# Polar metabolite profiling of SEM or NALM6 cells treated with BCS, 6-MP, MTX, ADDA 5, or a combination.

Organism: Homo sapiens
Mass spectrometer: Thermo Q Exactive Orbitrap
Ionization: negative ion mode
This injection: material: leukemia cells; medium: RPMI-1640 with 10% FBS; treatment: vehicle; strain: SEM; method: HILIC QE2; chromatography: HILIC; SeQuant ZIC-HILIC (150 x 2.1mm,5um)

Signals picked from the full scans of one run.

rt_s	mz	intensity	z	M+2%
106	834.533	7.4e5	-	-
106	812.548	7.2e5	-	-
106	838.566	6.6e5	1	28
106	835.537	6.5e5	-	-
106	863.570	6.3e5	1	-
106	861.556	5.7e5	1	-
106	857.524	4.4e5	-	-
106	98.398	3.8e5	-	-
106	775.556	3.3e5	-	-
106	911.569	3.2e5	1	-
106	776.561	2.8e5	1	-
106	626.274	2.7e5	-	-
106	913.584	2.6e5	-	-
106	87.619	2.2e5	-	-
106	814.563	2.0e5	-	-
106	98.509	1.9e5	-	-
106	465.305	1.7e5	-	-
106	134.896	1.6e5	-	-
106	859.537	1.5e5	1	-
106	909.554	1.4e5	-	-
106	392.761	1.4e5	2	-
107	654.305	1.8e6	1	5
107	393.769	6.5e5	2	-
107	434.309	3.1e5	-	-
107	534.302	2.9e5	-	-
107	463.265	1.7e5	-	-
107	312.291	9.8e5	1	-
107	760.518	8.0e5	1	16
107	339.200	6.5e5	1	-
107	744.558	4.6e5	-	-
107	282.281	3.8e5	-	-
107	328.286	3.7e5	1	-
107	89.024	3.0e5	-	-
107	115.078	2.3e5	-	-
107	332.175	2.0e5	2	-
107	738.510	1.9e5	-	-
107	129.094	1.6e5	-	-
107	404.761	1.5e5	2	-
107	945.361	1.5e5	1	-
107	752.560	1.5e5	-	-
108	284.260	1.0e6	1	-
109	766.545	1.7e6	1	27
109	750.550	1.0e6	-	-
109	742.542	4.2e5	-	-
109	135.031	3.9e5	-	-
109	749.536	3.7e5	-	-
109	698.561	2.9e5	-	-
109	774.537	2.4e5	-	-
109	896.606	2.4e5	-	-
109	714.510	1.7e5	-	-
110	281.249	1.4e6	1	-
110	536.505	2.5e5	-	-
110	311.169	1.8e6	1	-
110	846.592	1.4e6	1	-
110	870.591	1.1e6	1	-
110	848.607	9.1e5	-	-
110	764.528	8.4e5	1	-
110	297.153	7.9e5	-	-
110	265.148	6.7e5	1	-
110	794.556	4.6e5	-	-
110	743.546	3.7e5	-	-
110	828.579	3.6e5	-	-
110	894.590	3.1e5	-	-
110	275.013	2.7e5	-	-
110	845.579	2.6e5	-	-
110	311.296	2.6e5	-	-
110	154.982	2.4e5	-	-
110	745.561	2.0e5	-	-
110	156.014	1.8e5	-	-
110	456.274	1.6e5	-	-
112	821.578	1.4e6	-	-
112	792.543	1.2e6	-	-
112	818.559	9.1e5	-	-
112	722.516	7.4e5	1	-
112	843.564	6.2e5	-	-
112	869.580	5.9e5	-	-
112	751.553	4.9e5	-	-
112	288.016	4.4e5	-	-
112	423.226	4.2e5	-	-
112	154.004	4.2e5	-	-
112	378.819	3.9e5	-	-
112	895.594	3.6e5	-	-
112	866.560	3.0e5	-	-
112	279.233	2.9e5	-	-
112	268.983	2.9e5	-	-
112	258.977	2.9e5	-	-
112	154.048	2.8e5	-	-
112	154.995	2.6e5	-	-
112	185.113	2.3e5	-	-
112	291.994	2.2e5	-	-
112	106.996	2.1e5	-	-
112	893.580	1.9e5	-	-
112	380.206	1.7e5	-	-
112	379.807	1.6e5	-	-
112	318.981	1.6e5	-	-
112	333.174	1.6e5	-	-
112	327.180	1.4e5	-	-
113	352.971	1.8e6	1	-
113	425.004	1.4e6	-	-
113	447.135	1.1e6	-	-
113	269.249	6.9e5	1	-
113	226.108	3.3e5	-	-
113	426.987	2.6e5	-	-
113	699.565	2.4e5	-	-
113	485.992	1.9e5	-	-
113	303.233	1.6e5	-	-
113	352.322	1.5e5	-	-
113	305.019	1.2e6	1	17
113	185.970	1.1e6	-	-
113	151.982	9.3e5	-	-
113	279.160	8.9e5	-	-
113	334.002	6.7e5	-	-
113	316.011	6.1e5	-	-
113	135.988	5.8e5	-	-
113	150.016	5.5e5	-	-
113	388.061	4.9e5	-	-
113	164.019	4.7e5	-	-
113	815.032	3.9e5	-	-
113	154.964	3.9e5	-	-
113	506.978	3.7e5	-	-
113	253.218	2.3e5	-	-
113	305.977	2.0e5	-	-
113	325.167	1.8e5	-	-
113	275.020	1.7e5	-	-
113	373.991	1.4e5	-	-
114	290.991	8.5e5	-	-
114	337.013	7.5e5	-	-
114	225.011	5.9e5	-	-
114	341.061	4.0e5	-	-
114	379.984	3.7e5	-	-
114	299.259	2.0e5	-	-
114	699.501	1.5e5	-	-
114	168.967	1.7e6	-	-
114	124.000	1.5e6	-	-
114	842.561	9.6e5	-	-
114	420.033	9.5e5	1	-
114	179.018	8.7e5	-	-
114	94.753	8.1e5	-	-
114	122.992	7.7e5	-	-
114	94.114	7.3e5	-	-
114	108.004	6.1e5	-	-
114	182.029	5.9e5	-	-
114	391.024	5.7e5	-	-
114	422.767	5.7e5	-	-
114	230.995	4.8e5	-	-
114	105.752	4.7e5	-	-
114	261.996	4.6e5	-	-
114	251.096	4.5e5	-	-
114	229.987	4.4e5	-	-
114	798.253	4.4e5	1	-
114	248.582	4.3e5	-	-
114	278.983	4.0e5	-	-
114	239.060	3.9e5	-	-
114	289.024	3.9e5	-	-
114	269.212	3.7e5	-	-
114	249.186	3.4e5	-	-
114	878.977	3.4e5	-	-
114	277.975	3.3e5	-	-
114	237.125	3.2e5	-	-
114	448.138	3.2e5	-	-
114	321.002	3.0e5	-	-
114	261.980	3.0e5	-	-
114	410.001	3.0e5	-	-
114	94.226	2.7e5	-	-
114	184.962	2.4e5	-	-
114	522.922	2.0e5	-	-
114	243.990	2.0e5	-	-
114	227.998	1.9e5	-	-
114	245.016	1.8e5	-	-
114	499.100	1.8e5	-	-
114	111.010	1.7e5	-	-
114	275.165	1.4e5	-	-
116	227.202	1.6e6	1	-
116	408.981	1.3e6	1	51
116	277.181	9.2e5	-	-
116	382.997	6.8e5	-	-
116	239.129	4.9e5	-	-
116	394.006	3.9e5	-	-
116	259.984	2.1e6	-	-
116	224.003	1.9e6	-	-
116	868.576	1.2e6	-	-
116	199.171	1.1e6	-	-
116	80.965	9.5e5	-	-
116	212.003	9.1e5	-	-
116	241.218	6.0e5	-	-
116	363.979	6.0e5	-	-
116	860.616	5.8e5	-	-
116	257.990	5.7e5	-	-
116	229.018	5.3e5	-	-
116	819.562	5.2e5	-	-
116	193.161	5.1e5	-	-
116	233.155	4.9e5	-	-
116	195.140	4.9e5	-	-
116	844.574	4.8e5	-	-
116	223.029	4.2e5	-	-
116	236.106	3.7e5	-	-
116	262.988	3.7e5	-	-
116	214.001	3.7e5	-	-
116	195.013	3.6e5	-	-
116	168.985	3.6e5	-	-
116	135.031	3.4e5	-	-
116	790.555	2.7e5	-	-
116	94.113	2.5e5	-	-
116	295.155	2.5e5	-	-
116	416.947	2.5e5	-	-
116	279.975	2.3e5	-	-
116	107.992	2.3e5	-	-
116	890.560	2.3e5	-	-
116	93.035	2.0e5	-	-
116	257.176	1.9e5	-	-
116	749.537	1.9e5	-	-
116	277.145	1.6e5	-	-
116	299.202	1.5e5	-	-
117	274.003	1.3e6	1	-
117	375.249	9.7e5	-	-
117	423.021	6.2e5	-	-
117	318.998	5.9e5	-	-
117	482.255	4.0e5	2	-
117	277.991	3.9e5	-	-
117	438.991	2.6e5	-	-
117	303.016	2.2e5	-	-
117	226.111	2.1e5	-	-
117	247.171	1.8e5	-	-
117	394.026	1.8e5	-	-
117	248.080	1.8e6	-	-
117	366.981	1.0e6	-	-
117	763.565	9.8e5	1	-
117	193.009	6.6e5	-	-
117	379.208	6.1e5	-	-
117	793.547	5.8e5	-	-
117	226.028	4.6e5	-	-
117	223.135	4.5e5	-	-
117	241.181	4.0e5	-	-
117	241.073	4.0e5	-	-
117	295.182	3.5e5	-	-
117	469.365	3.5e5	-	-
117	426.999	3.2e5	-	-
117	423.234	3.1e5	-	-
117	235.171	2.9e5	-	-
117	297.244	2.7e5	-	-
117	283.192	2.2e5	-	-
117	349.030	2.1e5	-	-
117	334.972	2.0e5	-	-
117	154.049	2.0e5	-	-
117	257.212	2.0e5	-	-
117	616.474	2.0e5	-	-
117	260.981	1.9e5	-	-
117	278.185	1.8e5	-	-
117	231.990	1.8e5	-	-
117	673.486	1.6e5	-	-
117	354.102	1.5e5	-	-
118	227.166	2.5e5	-	-
118	528.273	2.0e5	-	-
119	425.004	8.9e5	-	-
119	185.156	7.0e5	-	-
119	271.228	5.9e5	-	-
119	249.150	4.7e5	1	-
119	209.155	4.3e5	-	-
119	213.187	3.8e5	-	-
119	251.483	3.6e5	-	-
119	243.197	2.6e5	-	-
119	285.207	2.6e5	-	-
119	834.532	2.0e5	-	-
119	379.089	1.8e5	-	-
119	95.980	1.7e5	-	-
119	606.991	1.6e5	-	-
119	334.311	1.4e5	-	-
120	349.978	1.2e6	-	-
120	393.023	6.8e5	-	-
120	332.975	6.5e5	-	-
120	226.182	6.4e5	-	-
120	210.042	6.2e5	-	-
120	300.045	4.4e5	-	-
120	503.973	4.1e5	1	-
120	639.901	3.3e5	-	-
120	269.139	3.1e5	-	-
120	241.145	2.5e5	-	-
120	861.618	2.2e5	-	-
120	185.113	2.0e5	-	-
120	236.485	2.0e5	-	-
120	226.009	1.7e5	-	-
120	863.571	1.7e5	-	-
120	252.482	1.5e5	-	-
120	181.017	1.5e5	-	-
121	551.956	2.4e5	-	-
121	423.222	1.8e5	-	-
121	253.145	1.8e5	-	-
122	212.076	2.0e6	1	-
122	456.974	1.9e6	1	42
122	498.290	5.9e5	1	-
122	219.176	3.3e5	-	-
122	286.066	2.9e5	-	-
122	854.598	2.5e5	-	-
122	332.985	2.5e5	-	-
122	187.135	2.1e5	-	-
122	87.009	2.0e5	-	-
122	110.026	1.8e5	-	-
122	101.061	1.7e5	-	-
122	604.327	1.7e5	-	-
122	197.156	1.6e5	-	-
122	349.031	1.6e5	-	-
122	220.147	1.6e5	-	-
122	226.107	1.5e5	-	-
122	536.506	1.4e5	-	-
123	138.003	2.1e6	-	-
123	584.358	5.3e5	1	-
123	140.019	4.2e5	-	-
123	124.024	3.3e5	-	-
123	211.135	2.7e5	-	-
123	795.561	1.8e5	-	-
123	500.279	1.7e5	-	-
123	330.056	1.6e5	-	-
123	376.973	1.5e5	-	-
123	255.061	1.4e5	-	-
124	270.208	4.3e5	-	-
124	556.327	3.6e5	1	-
125	149.011	4.9e5	-	-
125	205.161	4.0e5	-	-
125	213.150	3.6e5	-	-
125	800.069	3.2e5	-	-
125	262.064	2.4e5	-	-
125	892.575	2.3e5	-	-
126	221.083	5.0e5	-	-
126	256.192	2.0e5	-	-
126	289.102	2.0e6	1	-
126	332.072	1.2e6	1	6
126	229.959	3.1e5	-	-
126	177.093	2.8e5	-	-
126	199.135	2.6e5	-	-
126	379.201	2.5e5	-	-
126	582.343	2.3e5	-	-
126	768.555	2.3e5	-	-
126	166.042	2.3e5	-	-
126	360.030	2.3e5	-	-
126	757.100	2.0e5	-	-
126	215.166	1.8e5	-	-
126	117.036	1.5e5	-	-
126	181.055	1.5e5	-	-
127	316.040	1.1e6	1	-
127	591.944	1.5e5	-	-
127	376.062	9.7e5	1	-
127	212.013	8.3e5	-	-
127	269.105	4.6e5	1	-
127	201.114	2.5e5	-	-
127	235.122	2.5e5	-	-
127	449.048	1.5e5	-	-
127	786.534	1.5e5	-	-
127	449.310	1.4e5	-	-
127	299.115	1.4e5	-	-
129	277.083	4.6e5	1	-
129	448.082	2.7e5	1	-
129	318.968	2.2e5	-	-
129	304.022	1.8e5	-	-
129	272.051	2.2e6	1	5
129	123.016	1.1e6	-	-
129	258.008	5.4e5	-	-
129	334.032	5.0e5	-	-
129	211.099	3.6e5	-	-
129	255.114	3.0e5	-	-
129	214.010	2.5e5	-	-
129	116.930	2.0e5	-	-
129	329.126	2.0e5	-	-
129	167.109	1.6e5	-	-
129	227.130	1.4e5	-	-
129	752.558	1.4e5	-	-
130	771.062	5.0e5	1	-
130	153.014	3.8e5	-	-
130	185.119	3.6e5	-	-
130	137.942	1.5e5	-	-
130	155.109	1.4e5	-	-
130	214.182	1.4e5	-	-
130	253.045	1.4e5	-	-
132	391.286	1.4e5	1	-
132	151.011	1.8e6	-	-
132	129.094	1.7e6	-	-
132	378.023	1.4e6	-	-
132	150.003	1.2e6	-	-
132	152.019	6.7e5	-	-
132	254.023	4.7e5	1	36
132	288.045	3.5e5	-	-
132	136.024	3.4e5	-	-
132	225.150	2.6e5	-	-
132	137.008	2.3e5	-	-
132	361.152	1.9e5	-	-
132	307.112	1.8e5	-	-
132	214.019	1.8e5	-	-
132	267.047	1.7e5	-	-
132	745.561	1.7e5	-	-
133	284.050	1.5e6	1	-
133	448.307	3.9e5	-	-
133	693.112	3.4e5	1	13
133	322.074	2.7e5	1	-
133	770.059	1.1e6	-	-
133	457.054	1.0e6	1	9
133	197.997	7.3e5	-	-
133	165.032	5.8e5	-	-
133	182.039	4.2e5	-	-
133	366.064	4.1e5	1	-
133	105.020	2.5e5	-	-
133	170.987	2.5e5	-	-
